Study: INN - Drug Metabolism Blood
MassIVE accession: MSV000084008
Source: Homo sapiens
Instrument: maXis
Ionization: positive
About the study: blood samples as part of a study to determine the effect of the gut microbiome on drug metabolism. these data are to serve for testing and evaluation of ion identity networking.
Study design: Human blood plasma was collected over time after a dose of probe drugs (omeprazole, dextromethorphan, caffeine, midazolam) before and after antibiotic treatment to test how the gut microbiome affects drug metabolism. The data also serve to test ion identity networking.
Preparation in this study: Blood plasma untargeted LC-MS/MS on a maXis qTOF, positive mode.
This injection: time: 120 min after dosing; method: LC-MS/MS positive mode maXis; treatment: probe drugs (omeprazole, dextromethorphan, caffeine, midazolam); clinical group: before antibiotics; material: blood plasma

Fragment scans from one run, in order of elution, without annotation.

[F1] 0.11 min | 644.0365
top [over 60%]: 400.952 523.369 526.092 542.800 584.793
high [25 to 60%]: 370.869 400.822 458.777 514.855 555.807 614.771

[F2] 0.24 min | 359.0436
top [over 60%]: 359.042
mid [5 to 25%]: 96.920 255.039 269.048 287.058 301.043
low [up to 5%]: 98.925 106.947 112.895 114.891 134.021 138.052 146.022 172.953 175.048 182.898 186.913 189.060 196.874 199.992 204.022 222.870 226.002 239.045 242.842 253.050 256.039 257.062 258.052 270.055 271.057 282.847 288.751 299.009 300.935 315.051

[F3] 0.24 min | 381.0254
top [over 60%]: 203.053
high [25 to 60%]: 381.024
mid [5 to 25%]: 80.946 138.905 164.928 198.859 199.991 204.056 206.893 255.033 322.949
low [up to 5%]: 82.946 112.894 120.006 132.967 140.903 177.027 191.046 196.876 200.038 201.992 205.068 207.048 210.021 214.890 222.868 245.943 262.808 264.911 267.032 283.017 284.781 296.810 321.932 323.015 358.834

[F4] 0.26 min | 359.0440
top [over 60%]: 359.044
mid [5 to 25%]: 199.992 204.025 269.047 301.037
low [up to 5%]: 80.948 134.017 136.050 146.021 172.850 178.009 182.908 189.066 191.045 198.975 200.992 204.996 219.022 220.057 237.022 243.034 255.034 257.051 259.001 259.061 268.947 270.057 271.064 283.035 287.056 297.055 313.034 315.054 316.057 319.055 357.243

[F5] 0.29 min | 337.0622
top [over 60%]: 337.062
mid [5 to 25%]: 204.024 279.056
low [up to 5%]: 132.001 138.050 146.018 160.034 164.025 174.018 175.047 178.010 182.041 189.065 203.078 205.031 217.056 219.082 221.089 222.035 233.051 235.065 247.065 261.053 278.053

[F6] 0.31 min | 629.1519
top [over 60%]: 337.063
mid [5 to 25%]: 315.080 338.065 629.152

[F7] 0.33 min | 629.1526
top [over 60%]: 337.062
mid [5 to 25%]: 315.082 338.065 629.154

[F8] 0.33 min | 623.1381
top [over 60%]: 331.051
high [25 to 60%]: 623.135
mid [5 to 25%]: 225.053 287.056 332.051 333.053 349.057 540.008
low [up to 5%]: 243.065 269.044 269.936 279.052 288.056 305.064 330.999 337.065 353.956 413.983 475.995 477.984 541.004 558.022

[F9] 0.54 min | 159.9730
top [over 60%]: 113.963 132.066
high [25 to 60%]: 90.947 114.054 141.955

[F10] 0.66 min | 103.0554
top [over 60%]: 103.053
mid [5 to 25%]: 95.049

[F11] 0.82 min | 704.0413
top [over 60%]: 644.013
high [25 to 60%]: 645.009
mid [5 to 25%]: 572.300 598.785 645.999 677.920
low [up to 5%]: 352.889 388.983 456.848 523.902 558.927 571.913 675.944

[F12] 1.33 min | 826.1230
top [over 60%]: 622.037
mid [5 to 25%]: 158.905 188.070 205.101 206.095 382.923 623.030 644.019
low [up to 5%]: 83.018 90.976 200.903 249.062 262.913 331.958 411.974 469.001 489.784 491.101 498.183 524.946 538.983 540.011 579.771 605.064 612.938 620.585 623.991 627.328 656.926 697.045 698.417 719.933 788.048

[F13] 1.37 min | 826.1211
top [over 60%]: 622.030
mid [5 to 25%]: 146.060 188.069 205.096 206.097 249.061 623.030
low [up to 5%]: 172.992 250.063 317.051 331.953 369.081 415.967 455.996 456.986 493.081 615.148 621.787 644.004 716.914 739.596 740.450 767.270 790.852

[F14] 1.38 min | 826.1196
top [over 60%]: 622.027
high [25 to 60%]: 205.097
mid [5 to 25%]: 188.071 623.036
low [up to 5%]: 144.066 175.036 205.066 249.070 344.983 458.910 497.999 537.108 540.011 571.210 608.634 615.051 627.008 632.919 644.004 645.014 710.093 713.081

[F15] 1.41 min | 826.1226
top [over 60%]: 205.099 622.029
mid [5 to 25%]: 188.073 249.056 623.025 623.050 644.023
low [up to 5%]: 159.100 188.041 206.101 227.077 290.920 330.934 372.038 414.983 483.056 515.965 539.994 604.507 614.800 621.695 622.228 624.023 645.012 665.909 676.902 685.956 692.962 703.956 725.970 733.872 807.782

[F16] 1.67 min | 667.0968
top [over 60%]: 622.023
mid [5 to 25%]: 367.877 372.940 383.059 390.897 476.004 556.000 570.892 601.984 623.018 624.039
low [up to 5%]: 314.968 333.956 414.896 482.454 531.884 573.548 581.014 596.943

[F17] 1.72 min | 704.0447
top [over 60%]: 644.014
mid [5 to 25%]: 84.081 175.039 553.335 645.015 646.019
low [up to 5%]: 316.973 420.799 454.131 455.002 473.930 502.917 536.849 554.949 566.980 580.738 602.016 625.339 632.876 634.023 638.774 643.854 655.796 661.962

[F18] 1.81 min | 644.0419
top [over 60%]: 520.848 628.985
high [25 to 60%]: 202.985 236.924 292.901 329.002 361.078 373.984 400.984 402.831 428.984 486.737 508.994 541.987 575.804 578.981 580.846

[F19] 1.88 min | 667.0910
top [over 60%]: 622.026
mid [5 to 25%]: 329.958 558.018 580.825 606.935 623.037
low [up to 5%]: 475.990 573.832 606.985

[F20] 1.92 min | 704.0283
top [over 60%]: 644.013
mid [5 to 25%]: 424.890 510.810 590.532 616.072 622.028 642.842 645.014
low [up to 5%]: 83.020 84.911 393.923 419.740 494.022 516.854 522.744 554.906 575.855 579.871 584.759 641.759 644.962 646.013

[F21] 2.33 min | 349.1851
top [over 60%]: 349.186
mid [5 to 25%]: 184.954 208.028 271.924 278.962 287.021 289.006 289.050 297.061 300.088 304.021 319.864 320.867 322.971 326.962
low [up to 5%]: 315.940

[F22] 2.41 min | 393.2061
top [over 60%]: 393.211
mid [5 to 25%]: 196.094 227.007 293.924 303.066 322.910 332.996 347.954 354.919 364.160 380.022 389.037
low [up to 5%]: 262.995 339.145

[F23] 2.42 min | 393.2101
top [over 60%]: 393.210
mid [5 to 25%]: 289.896 298.942 311.182 316.925 325.284 350.055 364.868

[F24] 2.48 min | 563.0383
top [over 60%]: 293.016
high [25 to 60%]: 314.997
mid [5 to 25%]: 90.977 227.084 252.001 252.998 270.051 273.032 277.696 284.181 288.116 295.014 306.938 348.893 364.990 427.908 466.874 492.993 500.911 500.945 501.856 509.467 520.468
low [up to 5%]: 459.933

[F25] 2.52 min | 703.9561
top [over 60%]: 644.013
mid [5 to 25%]: 147.153 173.129 174.129 179.035 197.132 204.086 240.137 256.926 292.100 293.112 300.187 303.079 304.894 338.881 358.022 386.199 412.204 420.236 524.837 562.958 569.736 582.137 586.895 605.744 615.825 630.175 634.336 643.894 645.022 647.010 667.385 669.367
low [up to 5%]: 427.834 602.024

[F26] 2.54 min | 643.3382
top [over 60%]: 197.127 251.820 362.869 373.881 499.884 510.580 534.836 585.793 593.489
high [25 to 60%]: 483.888 510.928 583.866 607.708

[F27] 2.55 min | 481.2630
top [over 60%]: 481.264
mid [5 to 25%]: 159.085 203.065 223.127 258.099 261.236 262.917 271.178 308.978 330.071 334.863 348.975 352.904 366.065 376.841 381.866 436.964 441.870 443.069 452.214

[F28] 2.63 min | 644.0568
top [over 60%]: 346.924 359.028 388.987 496.894
high [25 to 60%]: 348.897 368.907 422.901 424.012 439.009 462.914 480.900 483.904 486.889 493.284 495.930 501.869 506.796 529.021 533.206 533.876 567.992 575.912

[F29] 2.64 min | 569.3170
top [over 60%]: 569.311
mid [5 to 25%]: 177.093 272.145 275.090 284.920 313.148 359.951 368.900 393.126 428.992 444.071 469.942 485.089 547.629 549.094 552.041 562.027 566.216

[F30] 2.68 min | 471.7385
top [over 60%]: 86.096
high [25 to 60%]: 132.102
mid [5 to 25%]: 202.130 237.951 245.182 296.153 306.121 322.714 324.144 348.986 349.154 350.135 352.857 375.147 383.184 397.689 430.870 435.183 448.730 452.211
low [up to 5%]: 110.070 132.070 159.094 170.930 173.119 182.085 316.134 318.029 336.928 338.903 339.956 368.132 431.987 446.209 456.110 456.708

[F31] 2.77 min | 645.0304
top [over 60%]: 80.945 135.002 152.070 241.930 336.941 436.931 465.179 468.078 494.934 545.881 556.792 580.957 589.227 639.919 643.182
high [25 to 60%]: 296.127 468.110 494.835 510.925 521.893 580.883 581.800

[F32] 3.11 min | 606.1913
top [over 60%]: 417.114
high [25 to 60%]: 228.034
mid [5 to 25%]: 246.045 264.055 418.115 419.121
low [up to 5%]: 229.039 417.060

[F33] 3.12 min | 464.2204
top [over 60%]: 464.217
mid [5 to 25%]: 289.220 297.122 298.125 299.131 330.160 401.927 405.200 421.146 428.691 447.235 462.220
low [up to 5%]: 160.052 171.115 191.119 195.090 203.073 212.071 221.152 253.189 269.221 271.206 285.127 286.146 288.164 289.173 305.994 346.963 383.097 387.049 404.202 420.220 449.245

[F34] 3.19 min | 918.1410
top [over 60%]: 120.079 129.102 136.075
high [25 to 60%]: 130.061 148.059 159.092 185.090 204.087 256.127 276.159 330.146 373.210 687.372 732.217 786.426 787.431 861.873 872.458 915.059 915.132 915.201 915.264 915.327 915.393 915.735 915.846 916.061
mid [5 to 25%]: 487.260 588.314 727.748 873.455 879.143 900.392 913.696

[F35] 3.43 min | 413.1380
top [over 60%]: 142.939
mid [5 to 25%]: 80.945 148.124 201.977 217.185 227.179 293.687 337.262 338.258 352.742 365.202 370.938 393.139 396.290
low [up to 5%]: 133.100 370.231 386.273 411.218

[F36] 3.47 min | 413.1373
top [over 60%]: 142.938
mid [5 to 25%]: 142.909 144.935 160.942 162.944 175.136 222.914 229.188 238.148 253.194 254.200 270.894 272.210 310.933 313.980 393.234 413.136
low [up to 5%]: 157.100 158.092 189.126 304.807

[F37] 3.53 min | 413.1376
top [over 60%]: 142.938
mid [5 to 25%]: 141.018 177.899 187.055 241.259 301.151 316.897 331.225 334.864 353.119 411.225

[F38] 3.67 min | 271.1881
top [over 60%]: 271.192
mid [5 to 25%]: 256.265
low [up to 5%]: 88.072 123.112 151.113 195.042 195.135 201.057 202.055 225.181 227.032 240.236 255.157

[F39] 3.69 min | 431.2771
top [over 60%]: 431.273
mid [5 to 25%]: 83.089 147.117 158.958 183.114 355.933 358.976 363.015 366.327 371.248 387.111 406.979 422.116
low [up to 5%]: 235.190 301.112 314.860 340.981

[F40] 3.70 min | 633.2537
top [over 60%]: 633.256
high [25 to 60%]: 299.139
mid [5 to 25%]: 115.962 161.107 184.117 189.111 205.097 212.928 281.988 282.995 286.128 310.851 322.946 429.159 429.203 430.169 478.258
low [up to 5%]: 236.918 242.081 272.093 313.188 315.145 325.128 326.122 380.180 394.835 399.162 401.329 454.339 460.312 470.816 476.203 492.839 573.101 576.138 584.956
